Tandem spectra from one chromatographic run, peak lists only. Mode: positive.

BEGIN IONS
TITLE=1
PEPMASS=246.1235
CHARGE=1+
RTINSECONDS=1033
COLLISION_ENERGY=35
175.929 3
190.087 4
200.031 3
203.038 6
203.979 22
205.022 100
206.115 5
207.033 10
216.028 2
216.925 4
218.095 10
222.892 17
227.994 12
229.914 3
END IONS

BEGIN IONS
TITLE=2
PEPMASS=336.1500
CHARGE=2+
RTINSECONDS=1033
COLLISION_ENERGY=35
235.181 2
283.949 2
292.742 13
322.315 100
327.491 47
328.177 5
437.226 3
584.187 3
612.236 4
END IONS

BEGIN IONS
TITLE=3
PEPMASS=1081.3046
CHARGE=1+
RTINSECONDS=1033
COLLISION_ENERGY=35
471.195 20
503.508 37
671.215 25
781.279 16
808.674 51
851.340 36
879.348 53
897.686 39
940.429 16
948.594 59
986.827 24
1010.421 100
1053.331 79
1053.951 91
END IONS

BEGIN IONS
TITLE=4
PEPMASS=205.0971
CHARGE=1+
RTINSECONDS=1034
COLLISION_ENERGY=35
188.063 100
END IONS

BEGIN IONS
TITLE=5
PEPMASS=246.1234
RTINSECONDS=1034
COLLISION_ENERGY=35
190.199 3
200.067 9
201.958 7
202.901 10
204.144 49
205.086 100
206.117 3
207.042 15
218.099 17
219.058 5
222.928 30
227.911 8
234.019 3
237.206 3
END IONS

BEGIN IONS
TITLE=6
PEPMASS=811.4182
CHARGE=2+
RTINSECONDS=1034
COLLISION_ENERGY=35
665.875 6
666.564 7
679.860 27
680.561 26
722.666 13
736.584 100
737.539 14
788.081 18
793.206 6
801.750 8
1065.469 7
1164.500 13
1165.517 9
1221.623 8
END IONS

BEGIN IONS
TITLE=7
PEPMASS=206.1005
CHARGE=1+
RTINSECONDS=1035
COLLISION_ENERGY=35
189.048 100
END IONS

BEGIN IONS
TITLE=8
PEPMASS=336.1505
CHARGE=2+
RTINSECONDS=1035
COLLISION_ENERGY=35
235.170 2
292.837 13
318.362 2
322.294 100
327.078 19
327.770 28
584.232 4
612.241 4
END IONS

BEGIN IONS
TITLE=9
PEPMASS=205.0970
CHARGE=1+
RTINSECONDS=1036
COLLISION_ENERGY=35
188.006 100
END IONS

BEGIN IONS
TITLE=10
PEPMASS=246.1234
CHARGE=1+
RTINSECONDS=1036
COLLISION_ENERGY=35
180.131 4
200.018 9
201.027 4
202.915 8
203.999 36
205.004 100
205.917 5
206.954 11
215.872 5
217.140 6
218.181 10
222.942 22
228.265 5
239.929 2
END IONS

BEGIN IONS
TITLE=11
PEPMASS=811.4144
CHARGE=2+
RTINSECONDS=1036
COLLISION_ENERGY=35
665.787 7
666.528 9
680.059 52
681.079 9
722.640 13
736.565 100
737.427 17
787.848 11
788.611 12
793.132 8
801.792 9
1065.537 8
1164.511 17
1165.553 11
END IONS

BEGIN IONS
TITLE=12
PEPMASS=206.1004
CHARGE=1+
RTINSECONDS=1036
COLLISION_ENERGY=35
189.052 100
END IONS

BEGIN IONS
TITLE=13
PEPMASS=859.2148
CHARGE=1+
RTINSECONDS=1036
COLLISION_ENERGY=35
287.191 35
329.316 25
357.960 35
611.084 34
630.506 42
641.524 36
681.124 30
697.017 100
714.907 25
738.926 38
744.190 27
771.501 36
840.829 40
842.836 27
END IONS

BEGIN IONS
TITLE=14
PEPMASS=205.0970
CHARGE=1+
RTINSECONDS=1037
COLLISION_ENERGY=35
188.043 100
END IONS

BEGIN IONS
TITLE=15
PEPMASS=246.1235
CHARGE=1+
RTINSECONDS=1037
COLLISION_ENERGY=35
190.003 6
200.035 11
202.000 14
203.074 14
203.957 40
204.939 100
207.052 12
218.052 9
218.921 5
222.898 11
227.983 8
230.933 6
234.129 6
236.733 4
END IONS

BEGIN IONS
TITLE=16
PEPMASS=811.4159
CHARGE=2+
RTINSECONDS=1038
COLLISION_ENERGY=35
665.842 6
666.516 8
679.838 29
680.564 27
722.625 13
736.596 100
737.589 19
788.158 21
793.199 7
801.718 6
1065.497 7
1164.548 15
1165.594 10
1221.633 7
END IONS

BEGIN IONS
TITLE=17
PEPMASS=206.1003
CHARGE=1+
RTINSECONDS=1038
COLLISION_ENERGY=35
188.101 3
189.103 100
END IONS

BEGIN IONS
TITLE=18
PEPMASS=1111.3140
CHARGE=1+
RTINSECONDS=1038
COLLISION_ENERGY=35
482.946 16
837.426 97
981.759 26
1052.660 100
1053.709 66
1092.532 63
END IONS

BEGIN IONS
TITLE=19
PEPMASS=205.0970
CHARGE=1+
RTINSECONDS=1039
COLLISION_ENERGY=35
188.061 100
END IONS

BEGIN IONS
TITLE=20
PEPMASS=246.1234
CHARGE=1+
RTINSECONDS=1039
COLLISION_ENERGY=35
134.943 3
176.162 3
200.081 9
203.084 11
204.011 36
204.951 100
207.090 9
216.957 7
218.073 12
218.958 3
222.748 24
224.963 6
227.971 6
228.930 5
END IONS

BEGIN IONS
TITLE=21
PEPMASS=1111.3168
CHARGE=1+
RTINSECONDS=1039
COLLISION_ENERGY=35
526.248 43
723.322 35
981.258 65
1028.831 14
1048.071 56
1052.766 75
1055.655 24
1089.104 100
END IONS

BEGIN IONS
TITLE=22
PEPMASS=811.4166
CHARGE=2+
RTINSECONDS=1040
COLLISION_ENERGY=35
666.137 14
679.815 29
680.485 38
722.604 10
736.585 100
737.511 23
788.123 20
793.133 9
801.596 7
1065.520 7
1164.576 17
1165.603 11
1221.557 9
1222.598 6
END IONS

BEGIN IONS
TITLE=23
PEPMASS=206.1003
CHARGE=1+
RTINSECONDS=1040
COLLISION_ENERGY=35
188.225 6
189.087 100
END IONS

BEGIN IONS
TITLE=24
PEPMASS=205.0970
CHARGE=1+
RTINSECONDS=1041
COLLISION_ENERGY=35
188.093 100
END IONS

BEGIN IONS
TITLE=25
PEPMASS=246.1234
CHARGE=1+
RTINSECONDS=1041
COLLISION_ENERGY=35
176.092 10
200.104 5
201.178 4
201.981 4
203.070 13
204.057 35
204.903 100
206.984 10
214.024 6
217.245 7
218.073 7
222.873 37
227.998 7
229.181 6
END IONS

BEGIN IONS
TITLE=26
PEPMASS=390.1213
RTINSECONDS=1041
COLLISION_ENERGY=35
181.157 3
269.044 100
END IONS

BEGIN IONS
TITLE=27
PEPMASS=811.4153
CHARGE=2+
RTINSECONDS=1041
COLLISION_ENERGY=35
666.098 26
679.786 53
680.521 47
722.682 25
736.292 100
736.923 82
737.527 27
787.859 20
788.736 21
801.728 9
1065.429 10
1164.517 29
1165.558 15
1221.529 11
END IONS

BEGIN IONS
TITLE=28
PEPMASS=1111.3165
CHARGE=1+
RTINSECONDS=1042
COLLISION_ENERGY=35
451.310 17
514.029 43
763.511 31
787.463 20
935.625 10
981.048 51
1048.769 21
1052.518 32
1053.901 8
1082.575 20
1092.680 9
1093.540 100
1111.308 14
END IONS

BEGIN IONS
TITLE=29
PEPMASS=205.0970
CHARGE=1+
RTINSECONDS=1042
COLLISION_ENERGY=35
188.081 100
END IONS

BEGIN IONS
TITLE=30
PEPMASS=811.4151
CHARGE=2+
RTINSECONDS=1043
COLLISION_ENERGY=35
665.792 9
666.525 13
680.095 68
680.989 16
722.632 22
736.292 100
737.009 89
788.099 29
793.212 11
802.059 9
1065.525 12
1164.508 27
1165.556 18
1221.570 10
END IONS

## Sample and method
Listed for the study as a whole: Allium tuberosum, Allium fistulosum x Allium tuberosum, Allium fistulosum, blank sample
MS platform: LTQ-FT (Thermo Fisher Scientific)
Sample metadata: tissue: leaf; organism: Allium fistulosum x Allium tuberosum; cultivar: Nakamidori
Data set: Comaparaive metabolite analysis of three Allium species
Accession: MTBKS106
